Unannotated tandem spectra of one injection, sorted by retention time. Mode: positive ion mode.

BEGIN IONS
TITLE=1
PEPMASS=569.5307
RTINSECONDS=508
175.0792 17
244.1722 16
268.3083 18
275.9373 18
281.1406 53
295.1951 27
313.2034 26
331.2127 47
344.2653 17
569.5338 100
END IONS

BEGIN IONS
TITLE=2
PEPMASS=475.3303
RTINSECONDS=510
168.0747 40
173.1286 100
187.1538 42
215.1426 40
255.2071 60
257.2265 64
362.1975 42
394.2609 36
437.2053 33
475.3284 48
END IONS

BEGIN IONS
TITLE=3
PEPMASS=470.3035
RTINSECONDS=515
180.1769 21
201.1630 17
217.2000 19
223.1130 16
248.0084 14
265.1609 100
266.1603 38
284.2452 17
343.2095 65
410.2650 14
END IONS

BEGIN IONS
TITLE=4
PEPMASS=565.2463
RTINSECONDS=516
453.2297 13
477.2343 13
492.2247 12
503.2398 27
503.3263 10
504.2454 11
521.2539 34
537.2468 17
563.3149 10
565.2457 100
END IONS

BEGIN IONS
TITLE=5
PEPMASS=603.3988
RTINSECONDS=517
192.0672 17
230.0685 22
313.2831 22
389.2037 25
393.9591 16
432.2339 19
543.3657 24
545.3417 19
547.2532 16
603.3987 100
END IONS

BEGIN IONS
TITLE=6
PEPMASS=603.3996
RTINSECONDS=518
214.1063 16
294.1938 16
325.2052 23
389.2651 18
409.2668 18
431.2522 19
543.3776 55
584.4385 18
601.3180 21
603.4022 100
END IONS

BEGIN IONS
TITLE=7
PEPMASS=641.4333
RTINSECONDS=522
389.2490 12
535.2717 15
552.2719 23
553.2754 11
579.2620 23
580.2664 12
595.3008 9
621.2650 18
639.2821 100
641.4288 48
END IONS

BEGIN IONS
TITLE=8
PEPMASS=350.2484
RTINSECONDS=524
210.0715 2
229.1681 2
265.0335 2
290.1553 2
306.0491 2
322.2068 2
332.1391 2
335.2236 14
336.2296 2
350.2468 100
END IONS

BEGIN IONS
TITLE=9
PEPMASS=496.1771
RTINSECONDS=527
231.0357 19
260.0239 20
331.2796 22
341.8015 17
378.0955 36
379.1043 26
402.3058 17
419.1384 17
494.2843 21
496.1796 100
END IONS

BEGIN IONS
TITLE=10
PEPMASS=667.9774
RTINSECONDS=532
176.0670 54
263.1267 38
379.2265 38
389.2551 53
447.2892 100
563.3779 79
565.3889 54
665.4608 61
666.4143 70
666.4766 40
END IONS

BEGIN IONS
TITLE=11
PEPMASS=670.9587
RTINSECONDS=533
229.0135 10
259.0839 9
331.2321 11
363.2500 13
400.1649 10
447.2888 17
505.3339 16
575.4924 16
660.9030 9
670.9567 100
END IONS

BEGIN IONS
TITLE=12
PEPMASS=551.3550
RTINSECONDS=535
185.0812 47
239.0771 11
379.2045 11
437.2112 19
439.2291 83
440.2293 14
491.3369 17
492.3375 20
549.3466 18
551.3510 100
END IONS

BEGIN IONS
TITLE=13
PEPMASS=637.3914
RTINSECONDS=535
209.0816 41
211.0951 100
251.0980 18
271.1157 23
271.1357 19
282.0966 18
576.3849 25
635.3904 29
635.4450 30
637.3981 81
END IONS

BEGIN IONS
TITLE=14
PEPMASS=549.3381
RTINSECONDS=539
179.0716 12
183.0668 39
184.0652 12
221.0776 16
335.1425 12
376.1834 14
377.1969 13
437.2125 50
439.2220 13
549.3421 100
END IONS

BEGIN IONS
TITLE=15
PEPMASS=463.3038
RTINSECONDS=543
171.1152 17
203.1026 17
231.2141 14
277.1148 19
349.1788 17
351.1770 63
353.1905 55
402.2893 14
404.3662 13
463.3051 100
END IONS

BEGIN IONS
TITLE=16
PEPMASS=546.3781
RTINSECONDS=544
183.0639 13
209.0778 7
371.2676 4
432.2357 10
434.2480 25
435.2600 6
437.2128 6
490.3113 8
544.3673 10
546.3743 100
END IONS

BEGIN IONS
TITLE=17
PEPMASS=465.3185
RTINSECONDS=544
173.1294 18
203.1561 20
226.0405 15
241.0644 27
299.1248 28
353.2055 19
403.2024 17
427.0349 19
463.3056 39
465.3217 100
END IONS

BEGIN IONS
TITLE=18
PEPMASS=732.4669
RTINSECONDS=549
260.1633 8
288.1600 7
306.1694 29
560.3196 7
573.4813 10
589.4806 8
590.4786 7
620.3345 12
672.4491 27
732.4665 100
END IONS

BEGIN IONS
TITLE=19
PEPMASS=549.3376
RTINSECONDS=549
222.1223 30
293.1739 100
377.1867 23
391.2928 32
435.2534 22
489.3047 21
489.3293 26
546.3782 43
547.3879 33
549.3404 35
END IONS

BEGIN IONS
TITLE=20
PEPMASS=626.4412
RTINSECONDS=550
219.1049 42
219.1734 45
234.1474 96
275.1657 61
280.1583 41
285.0102 57
299.0657 76
331.2258 35
355.0710 100
463.3012 71
END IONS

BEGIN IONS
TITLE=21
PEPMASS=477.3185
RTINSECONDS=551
189.1639 18
199.0641 16
225.1278 16
225.1885 17
241.0509 22
323.2012 19
365.1982 100
366.1989 35
462.3488 23
477.3203 66
END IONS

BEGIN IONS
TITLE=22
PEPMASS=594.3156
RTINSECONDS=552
193.1217 2
203.1769 2
215.1774 1
236.1267 1
244.1115 2
246.0094 2
397.3855 2
592.3056 2
592.5941 2
594.3151 100
END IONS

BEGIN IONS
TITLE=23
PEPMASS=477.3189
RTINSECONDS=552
250.0541 16
293.1244 14
304.1580 13
313.2084 11
353.7990 12
365.1925 49
383.3541 10
470.8216 9
475.3305 11
477.3157 100
END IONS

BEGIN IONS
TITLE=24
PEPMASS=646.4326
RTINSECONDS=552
280.1574 20
281.1370 27
282.1385 19
472.2604 22
534.3012 19
535.2968 18
586.4094 33
587.4114 23
644.4137 63
646.4257 100
END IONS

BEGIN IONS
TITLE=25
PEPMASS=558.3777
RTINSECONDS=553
197.0804 100
235.1160 27
236.1257 50
254.1416 55
334.1273 33
446.2507 86
447.2547 29
448.2682 47
500.3733 46
558.3782 89
END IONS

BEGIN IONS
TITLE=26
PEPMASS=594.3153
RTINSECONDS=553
270.1794 2
285.1885 2
294.1281 3
321.1974 2
322.1630 2
329.3137 2
360.1756 3
397.3995 5
592.4398 2
594.3140 100
END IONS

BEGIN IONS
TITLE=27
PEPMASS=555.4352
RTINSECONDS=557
190.1228 15
191.1077 6
208.1322 16
209.1176 11
236.1276 100
237.1311 12
254.1387 48
255.1424 11
386.2269 6
391.2776 14
END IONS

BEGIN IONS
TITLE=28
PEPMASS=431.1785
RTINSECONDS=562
213.0103 4
238.2553 2
245.1574 1
411.3557 1
413.4236 1
415.1422 4
416.1377 1
417.1420 2
429.3037 2
431.1791 100
END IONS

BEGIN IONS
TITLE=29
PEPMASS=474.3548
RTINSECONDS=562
200.1125 16
201.0853 12
213.1705 17
213.9002 12
266.1785 13
309.3062 13
361.1891 14
362.1873 14
362.2247 32
474.3518 100
END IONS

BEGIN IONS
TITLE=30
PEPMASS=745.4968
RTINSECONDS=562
353.1815 18
432.1819 19
491.3459 28
587.5034 28
588.4989 25
663.4939 42
664.4971 23
685.4730 100
686.4730 65
745.4913 100
END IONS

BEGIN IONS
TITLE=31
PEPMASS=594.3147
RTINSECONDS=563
245.1151 1
246.1233 1
276.1574 1
286.1462 4
287.1479 1
332.2297 1
360.2150 1
378.2281 1
434.2977 1
594.3160 100
END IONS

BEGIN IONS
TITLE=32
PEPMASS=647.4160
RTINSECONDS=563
235.1415 15
263.1278 17
281.1444 21
301.1431 19
315.2105 20
475.2704 21
535.2831 18
587.3921 25
645.4497 50
647.4150 100
END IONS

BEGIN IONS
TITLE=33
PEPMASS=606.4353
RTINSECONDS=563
217.1246 39
235.1358 42
258.1496 37
276.1622 100
323.1670 49
336.1818 97
337.1832 30
364.1816 33
434.2940 61
606.4394 55
END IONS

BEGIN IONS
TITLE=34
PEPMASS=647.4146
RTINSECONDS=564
235.1327 69
263.1259 19
296.1590 17
312.3298 34
475.2767 24
507.3880 15
538.3353 35
587.3798 22
645.4396 22
647.4132 100
END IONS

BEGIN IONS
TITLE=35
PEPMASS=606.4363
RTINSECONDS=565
217.1212 43
235.1346 21
258.1501 44
276.1598 100
322.1652 81
336.1798 71
364.1759 21
434.2894 40
435.2908 17
606.4354 29
END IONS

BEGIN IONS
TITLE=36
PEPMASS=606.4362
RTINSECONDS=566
217.1203 25
235.1323 34
258.1503 50
276.1602 100
322.1653 70
336.1829 44
364.1758 38
434.2896 53
435.2917 27
606.4376 36
END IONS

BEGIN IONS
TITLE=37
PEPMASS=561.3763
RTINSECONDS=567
237.1123 39
238.1136 15
310.3094 21
389.2423 12
449.2605 28
558.3802 17
559.3698 13
559.4287 12
559.4955 12
561.3700 100
END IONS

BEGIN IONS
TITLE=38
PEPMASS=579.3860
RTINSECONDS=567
195.0898 5
222.1227 4
465.2413 5
466.2594 6
467.2638 24
468.2703 6
523.3262 6
577.3687 19
577.4922 5
579.3885 100
END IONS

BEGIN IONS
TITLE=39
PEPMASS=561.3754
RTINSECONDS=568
237.1113 20
238.1168 8
241.1865 7
282.2819 8
429.3699 13
430.3770 7
558.4473 15
559.3747 10
559.4483 12
561.3736 100
END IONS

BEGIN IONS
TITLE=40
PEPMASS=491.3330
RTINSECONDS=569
241.1148 14
280.8672 8
320.8055 11
378.1028 8
379.2054 58
380.2100 8
413.3632 11
456.3475 13
469.3534 9
491.3368 100
END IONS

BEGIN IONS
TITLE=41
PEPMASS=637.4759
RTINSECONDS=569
223.1409 90
251.1371 52
269.1511 100
353.2061 64
363.2628 72
381.2730 97
395.2850 40
441.2927 39
465.3290 70
577.4547 64
END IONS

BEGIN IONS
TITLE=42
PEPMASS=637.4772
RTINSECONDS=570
223.1454 44
269.1543 40
311.1602 46
353.2076 41
381.2708 100
395.2867 41
423.2831 81
441.2884 36
465.3336 65
553.4184 49
END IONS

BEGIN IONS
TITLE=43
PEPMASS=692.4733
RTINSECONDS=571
340.2110 15
498.3461 16
520.3209 19
575.5008 12
580.3346 11
610.4703 32
632.4459 70
633.4517 32
634.4592 13
692.4692 100
END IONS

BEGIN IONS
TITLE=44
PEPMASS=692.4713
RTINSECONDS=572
211.0583 8
390.2482 8
575.4919 9
580.3499 9
610.4788 9
632.4512 100
633.4410 9
633.4722 16
634.4628 10
692.4729 75
END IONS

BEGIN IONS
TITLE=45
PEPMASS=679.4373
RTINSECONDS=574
221.0770 21
237.0720 11
239.0910 42
240.0997 17
313.1617 20
617.3941 11
619.4158 14
677.4200 36
677.5441 10
679.4352 100
END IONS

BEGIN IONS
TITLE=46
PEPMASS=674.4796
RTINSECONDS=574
229.1450 24
237.0731 42
239.0915 68
257.1075 43
263.2323 26
319.2320 20
565.3018 22
617.4075 25
672.4330 35
674.4747 100
END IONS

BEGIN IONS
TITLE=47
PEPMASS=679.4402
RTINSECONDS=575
193.0871 35
211.0951 23
238.0813 24
239.0953 73
257.1042 20
617.4227 13
619.4085 18
677.4258 36
677.5251 20
679.4432 100
END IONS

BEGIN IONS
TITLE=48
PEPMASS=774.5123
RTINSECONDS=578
184.0758 10
316.1592 2
334.1674 5
335.1661 4
602.3617 2
712.4717 3
714.4890 11
715.4938 6
772.4952 11
774.5121 100
END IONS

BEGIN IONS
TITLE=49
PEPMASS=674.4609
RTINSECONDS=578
266.1338 15
294.1329 78
335.2196 40
391.2846 33
392.2860 18
421.2559 45
477.3164 33
671.4858 25
672.4954 24
674.4570 100
END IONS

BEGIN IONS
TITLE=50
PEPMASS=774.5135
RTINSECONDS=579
184.0757 11
223.0610 4
334.1639 17
352.1762 4
662.3893 7
713.4779 4
714.4963 18
715.4857 9
772.5027 14
774.5124 100
END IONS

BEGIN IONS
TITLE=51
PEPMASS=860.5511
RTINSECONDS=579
378.1882 6
415.1714 15
471.2397 11
472.2377 8
527.2980 15
528.3010 6
800.5226 15
801.5359 9
858.5355 7
860.5485 100
END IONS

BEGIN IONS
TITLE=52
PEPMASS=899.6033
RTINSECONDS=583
219.1740 24
220.1799 2
381.1553 3
390.2303 2
406.1898 6
681.4401 4
682.4332 2
683.4539 2
897.5871 3
899.6063 100
END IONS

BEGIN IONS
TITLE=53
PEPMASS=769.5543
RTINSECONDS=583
243.1385 13
306.1694 26
316.1559 12
334.1650 100
350.1596 31
352.1783 74
353.1788 25
406.2153 12
600.3422 14
712.4771 13
END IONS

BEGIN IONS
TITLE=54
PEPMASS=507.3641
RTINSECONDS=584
170.9943 10
222.0140 11
335.0908 10
337.1035 13
354.6817 13
372.1335 11
390.3934 10
395.2397 17
479.7645 10
507.3656 100
END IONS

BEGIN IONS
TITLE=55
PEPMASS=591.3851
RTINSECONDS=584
177.0598 21
213.0750 18
214.0852 15
418.2192 16
419.2352 35
479.2648 22
531.3659 100
532.3660 28
533.3784 23
591.3926 76
END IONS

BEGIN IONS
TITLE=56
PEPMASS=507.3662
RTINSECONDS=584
193.0459 13
209.9770 18
264.1974 19
315.2869 17
318.8013 18
332.0987 12
336.1205 14
395.2367 30
505.3496 20
507.3652 100
END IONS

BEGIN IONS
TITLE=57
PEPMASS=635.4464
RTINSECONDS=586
261.2278 6
390.1967 5
409.1828 5
521.3121 43
522.3154 8
523.3311 15
575.4669 5
633.4316 76
633.6135 5
635.4469 100
END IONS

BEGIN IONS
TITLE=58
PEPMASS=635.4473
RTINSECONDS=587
308.1304 8
334.1142 6
409.2073 6
521.3080 35
522.3069 14
523.3269 14
524.3204 8
631.4106 6
633.4351 100
635.4478 88
END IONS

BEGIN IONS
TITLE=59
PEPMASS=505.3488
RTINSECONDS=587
187.0562 10
194.9954 10
281.0906 16
306.1565 10
323.8088 9
393.2307 24
396.2460 11
503.2866 12
503.3598 10
505.3450 100
END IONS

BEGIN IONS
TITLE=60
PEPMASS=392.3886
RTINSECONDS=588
191.1768 16
205.1195 14
209.1942 14
251.2373 12
268.1400 12
268.2696 21
293.2775 12
310.3108 21
390.2571 12
392.3854 100
END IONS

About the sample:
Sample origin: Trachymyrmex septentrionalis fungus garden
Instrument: maXis
Extract: dichloromethane/methanol
Material: fungus garden
Method: C18 reversed phase, ESI, maXis Q-TOF
Title: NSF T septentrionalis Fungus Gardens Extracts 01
